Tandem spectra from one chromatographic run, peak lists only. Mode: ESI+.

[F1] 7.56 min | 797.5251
 ProductMz  Abundance
  333.2320        100
  334.2363         33
  359.2468         29
  635.4696         21
  161.1075         21
  285.2070         21
  121.0722         17
  159.0915         16
  133.0724         16
  131.0581         16
  147.0906         16
  104.0748         15
  175.1263         14
  173.1101         13
  163.1270         12
  201.1440         12
  259.1904         11
  119.0570         10
  135.0895         10
  267.1934         10
  145.0751         10
  185.1102          9

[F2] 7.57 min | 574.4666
 ProductMz  Abundance
  574.4662        100
  104.0758         36
  132.0747         12
  105.0797          3
   86.0609          1

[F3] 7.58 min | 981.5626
 ProductMz  Abundance
  981.5626        100
  679.3375         11
  680.3344          3
  705.3475          3
  979.5479          3
  347.0834          2
  706.3574          2
  707.3636          1
  128.9254          1
  618.4973          1
  320.9421          1
  537.3730          1
  820.5303          1
  333.2345          1
  286.9766          1
  184.8665          1
  681.3531          1

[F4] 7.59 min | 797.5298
 ProductMz  Abundance
  797.5341        100
  537.3696         80
  333.2309         75
  104.0753         56
  159.0926         55
  346.2224         46
  596.4462         44
  105.0411         43
  359.2533         40
  132.0759         30
  121.0733         30
  172.1278         23
  437.1880         22
  127.0106         21
  495.2984         20
  539.3724         20
  155.0980         20
  105.0780         19
  226.9302         19
  245.2082         19
  538.3804         18
  290.1686         18

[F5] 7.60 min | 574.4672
 ProductMz  Abundance
  574.4669        100
  104.0756         39
  132.0745         12
  105.0797          3
  252.1283          1
  133.0771          1
   86.0616          1

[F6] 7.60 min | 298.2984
 ProductMz  Abundance
  298.2974        100
  102.0588         12
   88.0424          5
  116.0770          5
   93.0392          3
   74.0229          3
  130.0966          2
  184.8636          2
  228.2133          2
  242.2299          2
   69.0308          2
   83.0518          1
   97.0696          1
  175.0920          1
  256.2456          1

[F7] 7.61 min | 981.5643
 ProductMz  Abundance
  981.5626        100
  679.3294         12
  680.3377          5
  705.3532          4
  318.2307          3
  979.5461          3
  819.5000          3
  347.0930          3
  681.3312          3
  194.0986          3
  140.0424          2

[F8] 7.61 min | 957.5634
 ProductMz  Abundance
  957.5608        100
  680.3380          4
  681.3532          4
  679.3304          4
  618.5075          3
  537.3734          2
  538.3728          2
  200.9303          2
  113.0659          1
  682.3496          1
  211.0947          1
  335.2433          1
  201.1431          1
  517.3714          1
  927.5238          1
  683.3580          1
  225.1460          1

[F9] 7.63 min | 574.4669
 ProductMz  Abundance
  574.4668        100
  104.0757         41
  132.0748         13
  105.0793          3
   86.0621          1
  133.0755          1
  263.2204          1

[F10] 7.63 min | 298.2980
 ProductMz  Abundance
  298.2984        100
  254.2703         10
  184.8678          8
  102.0594          6
  186.1670          5
   97.9578          4
  161.0723          4
   97.0690          4
   88.0424          4
  147.0950          4
  116.0762          4

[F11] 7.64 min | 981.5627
 ProductMz  Abundance
  981.5581        100
  679.3401         12
  979.5621          7
  352.7969          6
  667.2224          5
  927.4967          5
  241.0103          5
  537.3651          5
  287.1335          5
  839.4894          4
  108.8760          4

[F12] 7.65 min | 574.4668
 ProductMz  Abundance
  574.4664        100
  104.0758         34
  132.0749         12
  105.0790          2
  263.2177          1
   86.0616          1
  346.7830          1
  133.0765          1
  252.1322          1
   97.0702          1
  109.0708          1

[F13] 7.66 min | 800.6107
 ProductMz  Abundance
  800.6091        100
  104.0757         20
  798.5659          7
  132.0731          4
  194.9826          4
  797.5406          4
  346.2273          4
  216.9046          4
  226.9349          4
  277.2160          3
  135.0920          3
  318.2294          3
  171.1305          3
  596.4613          3
  537.3737          3
  472.9209          3
  242.8268          3
  446.7200          3
  245.2131          2

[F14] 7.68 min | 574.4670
 ProductMz  Abundance
  574.4657        100
  104.0759         46
  132.0741         14
  105.0778          2
  299.2453          2
  200.9285          2
  179.1565          1
  280.2518          1
  244.8247          1
   86.0638          1
   95.0488          1
  207.1575          1
  346.7823          1
  184.8671          1
  298.2599          1
  119.0577          1

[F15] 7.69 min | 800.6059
 ProductMz  Abundance
  800.6082        100
  104.0761         19
  132.0729          5
  346.2264          4
  194.9889          4
  472.3647          3
  200.9292          3
  133.0770          3
  798.5602          3
  797.2128          2
  171.1272          2
  333.2282          2
  280.2495          2
  404.7566          2
  678.4535          2
  298.2690          2

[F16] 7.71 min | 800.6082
 ProductMz  Abundance
  800.6080        100
  104.0767         10
   95.0518          3
  226.9391          3
  798.6507          3
  109.0712          2
  194.9826          2
  132.0731          2
  178.0823          2
  428.1841          2
  346.2311          2
  418.7850          2

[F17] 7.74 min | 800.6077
 ProductMz  Abundance
  800.6058        100
  104.0758         33
  132.0749          9
  154.0989          5
  798.5818          5
  346.7787          4
  200.9317          4
  105.0773          3
  346.2298          3
  311.2979          3
  631.4952          2
  462.7825          2
  505.3153          2
  505.3577          2
  137.0686          2
  732.4586          2

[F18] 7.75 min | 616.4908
 ProductMz  Abundance
  540.0047        100
  616.4882         96
  320.2434         67
  477.9848         35
  455.9861         23
  393.9651         22
  475.9879         21
  321.2493         21
  558.0095         18
  331.9424         18
  319.2149         14
  413.9694         12
  395.9655         11
  351.9532         10
  415.9628          9
  336.2414          9
  184.8682          8
  373.9483          8
  614.4752          8
  457.9848          7
  346.7714          7
  495.9973          6

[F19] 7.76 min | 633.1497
 ProductMz  Abundance
  633.1486        100
  220.1121          5
  334.2241          3
  236.1103          2
  318.2290          2
  206.0923          2
  357.0594          1
  335.2214          1
  194.0939          1
  355.0634          1
  154.0980          1
  222.0902          1
  346.7850          1
  356.0665          1
  167.0318          1
  284.9924          1
  221.1158          1
  431.0884          1
  237.1128          1
  631.4707          1
  184.8671          1
  301.0395          1

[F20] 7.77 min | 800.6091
 ProductMz  Abundance
  800.6058        100
  104.0763         17
  132.0738          8
  798.5790          5
  178.0857          3
  184.0503          3
  368.7974          3
  416.3451          3
  109.0704          2
  318.2318          2
  149.0680          2
  603.5326          2
  635.1478          2

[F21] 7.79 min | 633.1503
 ProductMz  Abundance
  633.1496        100
  357.0585          4
  356.0611          2
  223.0445          1
  355.0599          1
  299.0506          1
  358.0581          1
  284.9978          1
  286.9945          1
  301.0468          1
  225.0302          1
  361.0217          1
  224.0464          1
  300.0497          1
  373.0889          1

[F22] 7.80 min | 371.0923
 ProductMz  Abundance
  284.9963        100
  266.9837         55
  299.0490         43
  268.9656         27
  285.9972         24
   73.0099         24
  286.9944         15
  267.9834         14
  281.0357         13
  300.0496         11
  149.0200         11
  355.0590         11
  283.0184         10
  167.0318         10
  269.9634          9
  303.0044          7
  250.9512          6
  265.0032          6
   91.0233          6
  169.0109          5
  225.0235          5
  301.0479          4

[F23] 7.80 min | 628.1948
 ProductMz  Abundance
  355.0602        100
  223.0455         48
  299.0489         42
  356.0612         35
  284.9958         34
  359.0185         23
  371.0924         21
  225.0261         20
  357.0586         19
  281.0373         13
  300.0501         12
  266.9842         12
  429.0818          9
  224.0461          8
  360.0198          8
  341.0074          8
  285.9965          8
  372.0934          7
  373.0815          7
   73.0108          6
  297.0693          6
  301.0463          5

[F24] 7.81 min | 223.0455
 ProductMz  Abundance
  208.9924        100
  207.0126         88
  190.9801         72
  209.9934         16
  208.0134         13
  191.9806          9
  169.0110          8
  192.9766          8
  210.9894          8
  196.9547          5
  151.0000          5
  188.9986          4
   73.0104          3

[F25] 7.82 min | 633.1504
 ProductMz  Abundance
  633.1500        100
  357.0588          4
  356.0610          3
  355.0603          2
  223.0455          2
  301.0471          2
  284.9959          2
  299.0505          2
  286.9937          1
  358.0581          1
  224.0455          1
  225.0366          1
  361.0170          1
  300.0494          1
  373.0903          1
  283.0348          1
  281.0375          1
  285.9961          1
   73.0108          1
  227.0239          1
  266.9836          1
  360.0209          1

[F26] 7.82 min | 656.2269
 ProductMz  Abundance
  355.0598        100
  223.0455         42
  356.0624         36
  284.9944         32
  299.0473         32
  467.0975         27
  359.0179         23
  371.0919         23
  541.1191         22
  225.0242         22
  429.0873         16
  211.0013         14
   73.0103         14
  266.9828         14
  281.0386         13
  357.0524         12
  372.0907         11
  300.0468         11
  468.0965         11
  360.0196         11
  358.0563         10
  239.0740          9

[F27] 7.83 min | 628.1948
 ProductMz  Abundance
  355.0600        100
  223.0453         56
  299.0486         53
  284.9959         44
  356.0605         38
  225.0253         27
  359.0192         25
  357.0583         19
  281.0357         17
  371.0908         16
  266.9835         15
  300.0494         14
  224.0472         12
  285.9964         12
  341.0064          9
   73.0106          8
  360.0202          8
  429.0804          8
  167.0315          8
  301.0456          8
  373.0790          7
  297.0715          6

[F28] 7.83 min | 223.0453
 ProductMz  Abundance
  208.9922        100
  207.0122         80
  190.9807         71
  208.0119         13
  209.9944         13
  210.9895         10
  191.9819          8
  169.0095          8
  192.9764          8
  132.9872          8
  150.9975          8
  189.0026          6
  196.9553          6
   73.0101          6
  180.9582          3
  214.9661          3
  164.9600          2
  190.0038          2
  162.9473          2

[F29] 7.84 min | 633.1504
 ProductMz  Abundance
  633.1501        100
  355.0619          1
  357.0573          1
  356.0628          1
  223.0439          1
  286.9952          1
  334.2223          1
  301.0456          1
  220.1134          1
  284.9974          1
  225.0408          1
  358.0573          1
  299.0539          1
  359.0161          1
  236.1062          1
  184.8663          1

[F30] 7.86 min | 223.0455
 ProductMz  Abundance
  207.0146        100
  208.9911         85
  190.9786         46
  169.0100         26
  208.0133         12
  141.9074         12
  114.9187         11
  136.0611          9
  137.9368          9

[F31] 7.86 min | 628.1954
 ProductMz  Abundance
  355.0597        100
  223.0451         48
  299.0502         38
  284.9954         32
  356.0625         32
  359.0160         22
  371.0911         22
  357.0593         21
  266.9832         20
  184.8666         19
  225.0255         15
  625.0378         15
  281.0363         14
  360.0198         11
  300.0511          9
  373.0872          9
   80.9127          8
  372.0948          8
  341.0037          8
  334.2255          8
  224.0503          8
  285.9962          7

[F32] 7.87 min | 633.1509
 ProductMz  Abundance
  633.1500        100
  357.0574          2
  184.8694          1
  355.0595          1
  631.5122          1
  356.0592          1
  223.0474          1
  301.0435          1
  220.1135          1
  631.4764          1
  225.0438          1
  284.9930          1
  358.0530          1
  221.1111          1
  226.8598          1
  361.0207          1
  432.3491          1

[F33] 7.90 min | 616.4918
 ProductMz  Abundance
  616.4905        100
  540.0050         53
  320.2443         23
  477.9837         17
  319.2102         14
  393.9640         12
  558.0126         12
  415.9676         11
  356.0576          8
  184.8693          8
  346.7793          8
  289.9319          7
  357.0605          7
  475.9889          7
  351.9481          7
  284.7978          6
  331.9397          6
  358.0598          5
  373.0878          5
  269.9216          5
  413.9709          5
  355.0745          4

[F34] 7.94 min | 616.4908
 ProductMz  Abundance
  616.4904        100
  540.0081         97
  558.0172         38
  477.9822         37
  319.2121         30
  320.2435         28
  475.9866         26
  413.9680         23
  393.9624         19
  455.9851         15
  351.9525         13
  353.9459         11
  415.9680         10
  331.9434          9
  321.2537          9
  357.0555          7
  320.2135          7
  254.9183          6
  333.9414          6
  493.9990          6
  311.9380          6
  329.9517          5

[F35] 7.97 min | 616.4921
 ProductMz  Abundance
  616.4902        100
  540.0004         83
  477.9831         36
  558.0131         28
  319.2106         25
  393.9666         20
  475.9908         20
  320.2442         18
  455.9765         17
  413.9696         15
  331.9445         14
  291.9261         13
  613.4754         12
  329.1640         11
  346.7772          9
  415.9595          9
  457.9674          8
  175.1271          8
  151.1243          8
  184.8651          7
  185.1427          7
  329.9467          7

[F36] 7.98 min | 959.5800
 ProductMz  Abundance
  959.5757        100
  817.4943         24
  957.6465         11
  184.8674          9
  679.3263          8
  818.4880          7
  318.2251          5
  819.4949          5
  418.6958          5
  897.0381          5
  158.9401          4
  194.0931          4

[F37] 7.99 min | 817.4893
 ProductMz  Abundance
  817.4896        100
  515.2597         16
  543.2922          7
  544.2977          4
  516.2663          3
  591.4916          2
  355.0597          2
  299.0545          2
  243.0696          2
  342.7652          1
  346.7725          1
  592.5070          1
  352.7975          1
   97.0344          1
  203.0334          1
  129.0262          1
  161.1089          1
  359.2505          1
  814.5776          1

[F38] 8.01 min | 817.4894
 ProductMz  Abundance
  817.4911        100
  515.2579         17
  543.2886         11
  516.2631          5
  544.2950          4
  243.0671          2
  517.2643          1
  493.2764          1
  763.5216          1
  545.2834          1
  355.0580          1
  359.2516          1
  284.8010          1
   79.0175          1
  346.7778          1
  591.4954          1
  131.0609          1
  359.0217          1
   93.0332          1

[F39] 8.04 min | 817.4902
 ProductMz  Abundance
  817.4886        100
  515.2568         19
  413.2632         14
  355.0631         13
  543.2852         10
  516.2578          8
  299.0531          8
  763.5062          8
  591.4935          7
  239.0774          6
  184.8652          6
  544.2945          6
  410.7525          5
  444.7124          5
  242.8344          5
  360.0231          5
  359.0226          4
  331.2205          4
  353.2613          4
  475.0019          4
  199.1619          4
  281.0331          4

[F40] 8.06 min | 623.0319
 ProductMz  Abundance
  623.0316        100
  540.0046         84
  477.9850         35
  558.0149         26
  393.9634         19
  475.9901         19
  455.9821         17
  415.9649         11
  413.9696          8
  331.9430          8
  541.0073          7
  457.9783          6
  289.9286          5
  351.9519          5
  290.9146          5
  373.9534          4

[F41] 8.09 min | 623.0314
 ProductMz  Abundance
  623.0311        100
  540.0037         84
  477.9844         32
  558.0150         28
  393.9629         20
  475.9890         19
  455.9814         19
  413.9695         14
  415.9652         12
  331.9430         12
  541.0060         11
  351.9490          8
  289.9302          7
  457.9781          7
  290.9133          6
  353.9455          5
  373.9556          4
  395.9557          4
  291.9266          4
  269.9214          3
  287.9343          3

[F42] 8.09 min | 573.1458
 ProductMz  Abundance
  573.1454        100
  346.7792          3
  184.8666          2
  237.0657          2
  104.0757          2
  300.0498          1
  238.0646          1
  301.0413          1
  252.8611          1
  357.0597          1
  135.0906          1
  299.0495          1
  224.0441          1
  283.0327          1
  286.9912          1
  242.8290          1
  358.0594          1
  285.8026          1
  149.1050          1
  343.7583          1

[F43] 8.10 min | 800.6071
 ProductMz  Abundance
  800.6085        100
  104.0756         12
  132.0741          9
  284.7997          2
  573.1487          2
  544.3613          2
  574.1447          2
  472.3605          2
  184.0522          1
  184.8655          1
  194.0921          1
  226.8588          1
  733.5534          1
  461.3682          1
  301.0712          1

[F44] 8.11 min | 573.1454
 ProductMz  Abundance
  573.1458        100
  301.0436          4
  184.8674          4
  237.0603          3
  346.7738          3
  200.9319          2
  357.0552          2
  239.0591          2
  355.0598          2
  146.8892          1
  280.2540          1
  263.2220          1
  286.9884          1
  139.0937          1
  299.0440          1
  175.0042          1

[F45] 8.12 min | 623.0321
 ProductMz  Abundance
  623.0317        100
  540.0040         81
  477.9848         29
  558.0148         28
  393.9628         19
  475.9887         18
  455.9814         15
  415.9658         12
  413.9701         12
  331.9420          9
  541.0048          7
  457.9797          6
  351.9485          6
  478.9819          4
  289.9305          4
  353.9468          4

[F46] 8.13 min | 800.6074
 ProductMz  Abundance
  800.6091        100
  104.0761         15
  132.0745         10
  333.2299          3
  178.0838          3
  359.2520          2
  495.2856          2
  284.8034          2
  135.0873          1
  159.0933          1
  185.1125          1
  226.9327          1
  508.6851          1
  318.2338          1
  185.8679          1
  302.2351          1
  267.2002          1
  545.3573          1
  131.0570          1
  279.1968          1
  797.5384          1
  466.3442          1

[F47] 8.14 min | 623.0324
 ProductMz  Abundance
  623.0313        100
  540.0032         83
  558.0141         32
  477.9849         31
  393.9627         18
  475.9888         17
  413.9690         16
  455.9825         16
  415.9641         12
  541.0049         11
  331.9424          9
  457.9778          6
  351.9489          6
  289.9293          6
  269.9215          4
  478.9846          4
  395.9600          4

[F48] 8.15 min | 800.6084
 ProductMz  Abundance
  800.6072        100
  333.2313         19
  104.0756         17
  132.0750          7
  241.1763          4
  285.2062          4
  334.2328          4
  359.2512          3
  143.0626          3
  335.2412          3
  267.1950          3
  131.0566          3
  201.1063          2
  107.0543          2
  133.0761          2
  139.0869          2
  201.1460          2
  259.1852          2
  636.4704          2
   91.0191          2
  495.2921          2
  105.0812          2

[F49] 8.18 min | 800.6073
 ProductMz  Abundance
  800.6091        100
  104.0760         19
  132.0745          5
  178.0870          4
  738.4951          2
  105.0801          2
  184.8691          2
  194.9796          2
  544.3629          1
  472.3725          1
  184.0515          1
  508.6717          1
  133.0768          1
  359.2479          1
  145.0736          1
  284.7950          1
  159.0922          1
  298.2539          1
  215.1670          1
  201.1425          1
  737.4966          1
  333.2308          1

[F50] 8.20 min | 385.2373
 ProductMz  Abundance
  273.1056        100
  160.9709         80
  385.2370         55
  101.9799         36
  274.1078         15
  118.9439          8
  161.9739          6
  162.9660          6
  275.1030          6
  184.8653          3
  231.0813          3
   80.9138          2

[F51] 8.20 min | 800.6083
 ProductMz  Abundance
  800.6069        100
  104.0768         14
  132.0738          9
  284.8028          2
  342.7627          2
  194.9848          2
  178.0868          2
  105.0805          1
  111.0888          1
   93.0373          1
  639.4620          1
  546.6432          1
  447.7097          1
  544.3474          1
  371.1787          1
  226.9367          1
  300.0200          1
  346.7831          1

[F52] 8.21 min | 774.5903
 ProductMz  Abundance
  774.5925        100
  104.0781         10
  132.0750          8
  184.8683          5
  284.7968          5
  302.8108          4
  171.1293          4
  346.7818          4
  107.9366          3
  504.6649          3
  771.6292          3
  772.6548          3
  154.0975          3
  601.4965          3
  180.0751          3
  105.0776          3
  178.0855          3
  375.0849          3
  490.3733          3
  598.5161          3
  299.2943          2
  206.8737          2

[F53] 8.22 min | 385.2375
 ProductMz  Abundance
  160.9712        100
  273.1063         85
  101.9809         57
  385.2373         55
  184.8695         20
  274.1087         18
  118.9423         12
  102.9824          9
  275.1037          5
  231.0808          5
  162.9693          5
  161.9722          4

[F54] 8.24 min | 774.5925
 ProductMz  Abundance
  774.5917        100
  104.0760         20
  132.0750          7
  284.7966          5
  633.1569          5
  200.9303          4
  447.7048          4
  601.4745          3
  518.3407          3
  299.0405          3
  570.7334          3
  158.9372          3
  437.1950          3

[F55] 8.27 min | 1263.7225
 ProductMz  Abundance
 1263.7134        100
  410.3037          2

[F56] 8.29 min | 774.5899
 ProductMz  Abundance
  774.5886        100
  284.7994         10
  104.0744          9
  184.8674          7
  132.0739          7
  178.0860          6
  446.7025          5
  352.7867          5
  185.8644          5
  342.7581          4
  154.1035          4
  772.6375          4
  107.9384          4
  404.9093          3
  185.1429          3
  416.3528          3
  269.0247          3
  437.0098          3
  158.9436          3
  171.1238          3
  603.5410          3

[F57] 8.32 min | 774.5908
 ProductMz  Abundance
  774.5931        100
  707.1751         18
  104.0750         12
  708.1688         12
  467.0958         10
  541.1140          9
  542.1144          7
  729.1545          6
  285.0249          6
  710.1773          5
  132.0735          5
  468.0996          5
  184.8680          4
  286.0236          4
  171.1246          4
  360.0486          4
  543.1126          4
  709.1718          4
  284.8004          4
  469.0975          4
  544.1170          3
  730.1595          3

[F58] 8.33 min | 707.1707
 ProductMz  Abundance
  707.1704        100
  357.0586          3
  355.0594          2
  223.0449          2
  356.0614          2
  299.0505          1
  361.0172          1
  301.0472          1
  431.0792          1
  373.0887          1
  300.0517          1
  225.0398          1
  360.0194          1
  285.2280          1
  358.0591          1
  313.2633          1
  341.0083          1
  359.0186          1
  284.9942          1
  343.0071          1
  285.9999          1
   73.0113          1

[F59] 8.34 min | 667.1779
 ProductMz  Abundance
  359.0187        100
  341.0079         38
  360.0200         34
  355.0602         31
  429.0818         29
  239.0782         22
  225.0243         21
  284.9958         20
  361.0168         18
  149.0192         16
  167.0317         16
  299.0490         15
  221.0668         14
  342.0085         14
  356.0623         11
  430.0829         11
  147.0401          9
  266.9824          9
  343.0000          8
   73.0105          7
  418.9902          7
  431.0806          7

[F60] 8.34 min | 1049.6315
 ProductMz  Abundance
 1049.6317        100
  709.1695          2
  708.1639          2
  707.1743          2
  793.3886          2
  285.2312          1
  313.2578          1
  710.1617          1
  286.2302          1
  821.4150          1
  524.4686          1
  711.1760          1
  226.9326          1
  794.3973          1

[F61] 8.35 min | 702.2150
 ProductMz  Abundance
  355.0603        100
  223.0455         41
  359.0191         40
  299.0493         37
  356.0608         36
  371.0927         29
  284.9961         27
  429.0825         23
  357.0592         17
  225.0254         16
  341.0074         14
  281.0380         14
  360.0190         14
  300.0495         11
  430.0839         11
  297.0695         10
  266.9848         10
  372.0941         10
  167.0322          9
  149.0197          8
  361.0171          8
  224.0461          8

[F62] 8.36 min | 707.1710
 ProductMz  Abundance
  707.1706        100
  357.0576          5
  355.0599          3
  356.0602          3
  223.0453          2
  299.0497          2
  361.0172          2
  301.0469          1
  359.0196          1
  284.9955          1
  431.0804          1
  358.0576          1
  373.0903          1
  360.0189          1
  300.0500          1
  286.9949          1
  225.0287          1
  224.0464          1
  371.0920          1
  343.0048          1
  281.0368          1
  285.9974          1

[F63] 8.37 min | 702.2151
 ProductMz  Abundance
  355.0601        100
  299.0489         43
  359.0193         42
  223.0453         40
  356.0608         36
  284.9962         28
  371.0920         24
  429.0823         23
  357.0587         18
  341.0076         16
  225.0252         15
  281.0369         15
  360.0198         13
  300.0496         12
  430.0825         11
  266.9840         10
  297.0692         10
  372.0932         10
  224.0462          9
  361.0173          8
  167.0319          8
  149.0191          8

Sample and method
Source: Cyanobacteria
Acquired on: maXis
Sample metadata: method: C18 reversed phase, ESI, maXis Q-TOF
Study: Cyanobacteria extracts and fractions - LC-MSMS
